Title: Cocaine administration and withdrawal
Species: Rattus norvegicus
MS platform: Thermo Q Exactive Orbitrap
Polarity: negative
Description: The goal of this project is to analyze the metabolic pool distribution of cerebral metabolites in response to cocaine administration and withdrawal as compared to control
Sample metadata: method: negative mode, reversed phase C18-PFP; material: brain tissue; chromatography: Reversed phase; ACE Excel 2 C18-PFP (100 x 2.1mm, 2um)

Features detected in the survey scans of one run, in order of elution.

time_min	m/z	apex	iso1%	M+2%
5.89	531.7	6.5e3	-	-
5.89	997.2	6.2e3	-	-
5.89	842.3	5.4e3	-	-
5.90	368.4	4.7e4	-	-
5.90	566.5	2.2e4	28	-
5.90	727.7	2.0e4	-	-
5.90	690.1	1.8e4	-	-
5.90	603.8	1.5e4	-	-
5.90	636.9	1.3e4	-	-
5.90	906.9	9.8e3	-	-
5.90	857.6	3.5e4	-	-
5.90	915.2	2.8e4	-	-
5.90	955.5	2.0e4	-	-
5.90	435.4	2.0e4	-	-
5.90	688.9	1.7e4	-	-
5.90	977.5	1.7e4	-	-
5.90	926.3	1.4e4	-	-
5.90	823.5	1.4e4	-	-
5.90	519.8	1.2e4	-	-
5.90	406.5	1.2e4	-	-
5.90	925.2	1.2e4	-	-
5.90	686.9	1.1e4	-	-
5.90	774.8	1.0e4	-	-
5.90	383.4	6.8e3	-	-
5.90	734.9	6.5e3	-	-
5.91	883.6	2.4e4	-	-
5.91	184.0	2.4e4	-	-
5.91	928.2	2.0e4	-	-
5.91	666.2	1.9e4	-	-
5.91	952.3	1.6e4	-	-
5.91	946.3	1.5e4	-	-
5.91	382.4	1.3e4	-	-
5.91	695.7	1.2e4	-	-
5.91	851.2	7.3e3	-	-
5.91	545.3	6.1e3	-	-
5.92	359.4	2.9e4	-	-
5.92	400.3	1.7e4	-	-
5.92	129.0	1.6e4	-	-
5.92	640.2	1.6e4	-	-
5.92	530.3	1.5e4	-	-
